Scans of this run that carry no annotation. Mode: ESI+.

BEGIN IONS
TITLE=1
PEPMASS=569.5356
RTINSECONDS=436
88.8656 4
113.0810 4
121.1013 5
147.0811 5
163.0659 3
247.2430 4
311.3096 4
546.2614 3
566.3538 5
569.5347 100
END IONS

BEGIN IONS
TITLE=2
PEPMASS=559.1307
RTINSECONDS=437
123.0406 13
165.0889 10
225.0427 10
227.0378 10
259.1026 11
300.0632 16
355.0723 12
359.0611 11
557.3574 10
559.1315 100
END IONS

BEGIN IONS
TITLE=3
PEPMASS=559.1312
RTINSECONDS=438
225.0477 9
227.0435 11
228.0212 10
233.1883 11
268.9963 10
299.0606 7
356.0813 6
371.1018 7
373.0987 10
559.1331 100
END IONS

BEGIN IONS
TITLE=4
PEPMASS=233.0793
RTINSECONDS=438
82.0756 15
137.0584 9
169.0309 15
172.0601 9
179.1163 11
191.0232 6
215.1092 9
217.8679 9
233.0826 100
END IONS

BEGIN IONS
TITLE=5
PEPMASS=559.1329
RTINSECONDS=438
206.2557 8
223.0671 10
224.0663 9
262.1912 8
268.9961 12
299.0543 9
356.0729 10
373.0963 8
515.3860 10
559.1334 100
END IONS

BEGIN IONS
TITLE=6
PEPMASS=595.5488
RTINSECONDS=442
75.0281 5
77.0050 5
95.0839 4
100.0605 4
117.0725 4
121.1012 4
131.0905 4
577.5380 7
578.5389 5
595.5486 100
END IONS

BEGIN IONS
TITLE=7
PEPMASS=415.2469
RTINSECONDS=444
81.0692 6
174.9902 6
185.0100 12
189.0062 9
191.0045 9
203.0211 9
337.1714 6
339.1915 17
340.1823 9
415.2467 100
END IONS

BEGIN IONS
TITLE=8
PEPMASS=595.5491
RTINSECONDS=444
97.0626 11
113.0766 10
131.0913 14
169.0082 9
218.0943 10
251.0529 11
327.2080 9
577.5258 12
593.3152 10
595.5477 100
END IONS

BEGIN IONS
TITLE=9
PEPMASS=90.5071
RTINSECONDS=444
83.9951 30
84.0096 38
85.9493 25
88.0041 100
89.0019 42
END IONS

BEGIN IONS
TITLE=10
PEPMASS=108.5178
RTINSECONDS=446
77.9368 12
87.0037 34
88.0032 39
93.9593 52
96.0098 34
97.0097 100
98.0081 55
105.0158 39
106.0159 46
END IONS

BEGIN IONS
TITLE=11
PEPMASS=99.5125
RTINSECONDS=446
78.9984 23
79.9985 12
83.9363 10
88.0050 67
89.0052 12
97.0112 100
98.0059 54
END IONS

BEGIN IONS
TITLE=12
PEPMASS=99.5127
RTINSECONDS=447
83.9966 19
88.0044 28
89.0031 31
97.0101 100
98.0080 21
END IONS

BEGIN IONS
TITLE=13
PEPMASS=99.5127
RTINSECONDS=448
78.9976 11
79.0281 3
83.9990 7
84.9475 8
88.0042 65
89.0057 18
97.0101 100
97.9555 5
98.0027 10
END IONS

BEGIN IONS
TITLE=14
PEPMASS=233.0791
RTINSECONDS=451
86.0944 13
100.9587 11
133.9779 16
135.9310 13
137.9773 19
139.9892 12
148.9798 21
154.9093 22
169.9550 12
233.0820 100
END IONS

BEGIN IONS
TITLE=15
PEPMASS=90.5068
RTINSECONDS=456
88.0022 100
88.5031 15
END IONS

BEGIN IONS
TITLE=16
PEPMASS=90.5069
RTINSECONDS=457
87.0068 18
88.0040 100
88.5042 6
END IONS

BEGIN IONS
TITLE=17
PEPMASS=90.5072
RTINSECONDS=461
78.9995 30
84.9454 6
84.9946 5
88.0042 100
89.0011 21
END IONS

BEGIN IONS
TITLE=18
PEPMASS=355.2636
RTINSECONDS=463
77.0043 15
79.0215 17
85.1019 16
105.0703 24
131.0898 22
175.1521 23
187.1503 15
211.1538 17
255.2131 22
355.2632 100
END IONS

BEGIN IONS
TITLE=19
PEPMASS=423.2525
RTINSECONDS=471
131.0021 32
173.0061 35
174.9893 35
189.0071 53
193.0147 27
199.0010 27
359.2104 46
377.2185 100
395.2325 67
397.2289 39
END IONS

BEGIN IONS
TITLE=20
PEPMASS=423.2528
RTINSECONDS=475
130.9978 28
171.0356 17
173.0121 16
174.9896 38
199.0306 19
359.2164 52
361.2133 16
377.2269 56
395.2315 100
397.2307 17
END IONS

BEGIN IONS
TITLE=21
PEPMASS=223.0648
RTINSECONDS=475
123.0809 44
141.9355 47
157.0400 61
169.0337 53
178.9566 41
190.9987 100
200.9733 45
207.0324 77
209.0141 70
223.0664 40
END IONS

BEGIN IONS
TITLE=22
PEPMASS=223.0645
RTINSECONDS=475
95.0466 11
149.1368 16
171.0170 13
191.0000 18
198.9823 13
207.0145 15
207.0338 28
209.0122 37
218.8040 13
223.0639 100
END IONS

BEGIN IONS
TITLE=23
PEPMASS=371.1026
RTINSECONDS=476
91.0590 54
95.0150 40
99.0623 38
105.0362 31
149.0602 46
167.0652 38
240.9518 32
285.0150 72
331.3072 41
355.0712 100
END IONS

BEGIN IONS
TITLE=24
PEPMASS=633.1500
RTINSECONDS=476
225.0496 12
285.0155 9
300.0770 10
355.0716 9
356.0732 8
358.0663 8
371.1038 11
373.1003 13
431.0828 8
633.1536 100
END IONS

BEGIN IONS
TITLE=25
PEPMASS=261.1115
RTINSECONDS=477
148.9602 12
149.0588 11
154.1344 17
155.1060 15
202.8689 12
213.8716 11
233.8965 22
251.9109 13
252.9179 14
261.1142 100
END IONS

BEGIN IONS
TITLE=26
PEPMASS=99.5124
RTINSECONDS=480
78.9969 4
83.9950 4
88.0042 45
89.0045 13
90.0642 5
93.9999 6
97.0101 100
97.1295 4
98.0074 4
END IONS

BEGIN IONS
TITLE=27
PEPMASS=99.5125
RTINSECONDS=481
78.9987 15
82.0570 5
84.9450 2
88.0043 57
89.0030 12
91.9381 6
97.0104 100
97.0490 6
98.0067 5
END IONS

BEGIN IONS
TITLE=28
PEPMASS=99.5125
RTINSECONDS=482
78.9964 8
84.9446 5
88.0041 56
89.0020 27
92.9486 3
97.0104 100
97.1135 3
98.0064 35
END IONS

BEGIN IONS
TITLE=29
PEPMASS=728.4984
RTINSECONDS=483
95.0864 4
204.0816 4
235.1579 4
270.9500 4
398.2822 6
563.3685 6
622.3278 5
716.5266 4
725.4760 7
728.5027 100
END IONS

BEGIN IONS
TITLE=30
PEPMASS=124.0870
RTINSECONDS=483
75.9445 8
102.9497 12
116.9763 21
124.0854 100
END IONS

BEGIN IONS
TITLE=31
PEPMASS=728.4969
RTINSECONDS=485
108.0856 5
117.0951 4
118.0978 4
157.1043 4
389.2534 7
503.3127 5
546.6423 5
563.3900 4
622.4136 6
728.4943 100
END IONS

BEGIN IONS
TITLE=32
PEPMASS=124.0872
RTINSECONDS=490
83.0620 13
105.9518 5
107.0521 3
119.9593 7
124.0893 100
END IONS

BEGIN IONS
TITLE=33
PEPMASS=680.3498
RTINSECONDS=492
205.0423 34
223.0517 70
279.1169 70
335.1808 38
365.1399 87
509.1878 47
565.2455 43
621.3091 100
622.3166 50
643.2945 58
END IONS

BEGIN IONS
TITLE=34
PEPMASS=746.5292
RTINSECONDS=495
115.0760 43
117.0929 93
157.1045 52
186.1238 100
389.2502 59
447.2953 49
505.3343 70
563.3897 62
621.4201 47
679.4652 50
END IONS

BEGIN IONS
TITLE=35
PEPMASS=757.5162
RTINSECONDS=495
99.0832 3
134.0641 3
136.9695 3
186.1226 8
193.1526 4
213.1112 5
215.1578 4
563.3870 5
755.5821 3
757.5204 100
END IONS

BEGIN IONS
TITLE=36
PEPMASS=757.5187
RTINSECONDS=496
81.0301 4
115.0771 4
179.9411 3
186.1249 6
218.1250 3
249.0982 3
357.1569 2
505.3385 3
751.3365 2
757.5176 100
END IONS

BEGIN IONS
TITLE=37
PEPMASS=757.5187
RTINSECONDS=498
81.0299 2
115.0758 2
157.1010 2
197.1138 2
383.3308 3
447.2979 2
505.3301 2
563.3784 3
661.9581 2
757.5185 100
END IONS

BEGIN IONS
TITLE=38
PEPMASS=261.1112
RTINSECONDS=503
97.0610 18
101.0613 14
190.8796 18
209.9052 17
220.8633 19
233.8955 17
237.8873 24
238.8545 15
256.8906 37
261.1121 100
END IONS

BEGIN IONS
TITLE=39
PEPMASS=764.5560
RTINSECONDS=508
87.0450 27
99.0799 27
108.0857 100
115.0757 52
117.0911 76
137.1066 39
157.1241 24
166.1300 36
175.1334 75
233.1773 25
END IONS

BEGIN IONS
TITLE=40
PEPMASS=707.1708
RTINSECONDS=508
184.0737 10
223.0622 9
225.0472 13
285.0127 8
299.0616 6
355.0737 7
372.1100 8
373.1003 9
705.5691 8
707.1688 100
END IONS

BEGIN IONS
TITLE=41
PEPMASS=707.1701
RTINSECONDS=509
147.0679 10
184.0717 15
225.0397 10
285.0132 14
356.0731 12
357.0684 13
365.1408 10
449.1228 10
705.5601 12
707.1696 100
END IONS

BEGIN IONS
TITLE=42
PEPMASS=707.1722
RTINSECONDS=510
184.0738 32
301.0704 17
355.0683 19
356.0698 18
365.1386 15
372.1013 19
373.1017 18
374.0905 13
705.5499 16
707.1722 100
END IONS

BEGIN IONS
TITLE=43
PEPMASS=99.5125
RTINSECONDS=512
78.9972 11
84.9468 9
88.0045 34
97.0106 100
98.0032 10
END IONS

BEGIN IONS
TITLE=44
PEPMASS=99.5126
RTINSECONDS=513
76.9290 8
84.9497 10
88.0023 25
89.0005 26
97.0100 100
98.0085 16
END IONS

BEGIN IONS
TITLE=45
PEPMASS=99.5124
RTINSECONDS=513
78.9985 26
88.0041 29
97.0095 100
END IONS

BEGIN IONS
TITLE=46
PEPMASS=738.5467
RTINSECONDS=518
92.0674 4
117.0683 4
133.1049 4
188.1021 4
221.0818 6
320.2279 6
349.0974 5
448.1999 4
735.5493 4
738.5504 100
END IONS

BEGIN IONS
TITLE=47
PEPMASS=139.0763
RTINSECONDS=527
115.9626 14
116.9702 26
118.9690 9
121.1238 15
122.0688 3
123.0787 9
126.9709 3
130.9528 9
139.0791 100
END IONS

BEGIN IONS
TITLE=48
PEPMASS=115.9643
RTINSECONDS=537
92.9486 66
115.9657 100
END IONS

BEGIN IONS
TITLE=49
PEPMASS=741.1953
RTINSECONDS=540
149.0466 16
167.0558 21
225.0440 22
239.0958 16
299.0638 100
300.0627 22
355.0734 19
359.0302 25
415.0394 16
429.0891 19
END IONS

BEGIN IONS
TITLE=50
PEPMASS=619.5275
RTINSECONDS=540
228.9090 7
229.9230 7
245.9346 10
246.9235 7
289.9472 8
290.9278 10
393.9773 10
616.5349 16
617.5121 34
619.5314 100
END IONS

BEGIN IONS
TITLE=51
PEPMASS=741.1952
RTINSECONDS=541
91.0582 48
149.0447 67
239.0926 62
299.0623 100
300.0642 90
301.0587 50
355.0681 50
359.0313 41
429.0922 91
738.5960 50
END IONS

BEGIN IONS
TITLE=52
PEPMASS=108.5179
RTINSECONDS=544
81.0742 16
88.0049 38
92.9471 18
96.9893 18
97.0078 100
98.0064 33
END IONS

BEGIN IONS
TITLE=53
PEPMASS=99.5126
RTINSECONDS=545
78.9977 73
88.0057 92
97.0090 100
END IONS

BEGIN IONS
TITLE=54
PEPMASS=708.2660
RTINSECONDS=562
81.0301 26
227.2014 23
651.2062 52
653.2175 23
667.2401 100
668.2422 42
669.2336 53
670.2401 23
706.4844 26
708.2666 33
END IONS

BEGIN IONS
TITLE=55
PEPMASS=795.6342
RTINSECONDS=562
115.0754 3
117.0910 5
215.1482 4
264.2654 3
353.1829 3
495.3226 3
554.8586 3
575.9171 3
793.6180 4
795.6346 100
END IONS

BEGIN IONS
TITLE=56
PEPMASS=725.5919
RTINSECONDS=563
145.1019 4
215.1801 4
251.0410 5
265.2563 4
327.0795 5
417.2331 5
439.2032 7
607.3871 7
723.5845 7
725.5906 100
END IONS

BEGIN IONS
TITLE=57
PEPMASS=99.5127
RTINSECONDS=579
83.9971 14
88.0056 20
88.0656 3
97.0095 100
98.0056 24
END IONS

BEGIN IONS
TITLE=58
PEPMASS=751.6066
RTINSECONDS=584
87.0486 3
125.0520 3
174.1441 3
185.1208 2
239.1686 4
262.2568 6
460.5472 3
574.5530 3
587.4968 4
751.6076 100
END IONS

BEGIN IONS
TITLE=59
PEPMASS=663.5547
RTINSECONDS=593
189.0069 3
239.0962 3
342.1776 2
357.2029 4
369.7101 2
439.2004 3
607.4067 2
608.3912 2
661.5360 3
663.5547 100
END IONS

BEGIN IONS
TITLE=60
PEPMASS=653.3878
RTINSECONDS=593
117.0908 15
233.1717 5
264.2665 15
265.2693 9
309.2808 5
337.1034 11
346.1930 5
632.6387 5
650.4341 5
653.3885 100
END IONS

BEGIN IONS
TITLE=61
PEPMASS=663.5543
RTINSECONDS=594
186.1255 2
267.0910 2
273.1847 2
341.1703 2
447.2839 2
529.0259 2
564.3860 2
631.1740 2
661.5350 4
663.5530 100
END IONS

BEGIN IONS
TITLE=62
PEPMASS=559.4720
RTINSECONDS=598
93.0748 9
109.1031 8
133.0994 7
163.1456 8
165.1318 9
200.0984 10
265.2419 9
521.3613 8
546.5215 7
559.4718 100
END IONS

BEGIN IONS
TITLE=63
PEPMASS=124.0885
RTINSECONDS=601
83.0628 4
105.9539 2
107.0605 1
124.0883 100
END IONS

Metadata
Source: Homo sapiens
Mass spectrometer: maXis
Material: stool
Treatment: antibiotic use: <1 week
Clinical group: rotavirus vaccine responder
Extract: 90% ethanol
Cesarean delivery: No
Title: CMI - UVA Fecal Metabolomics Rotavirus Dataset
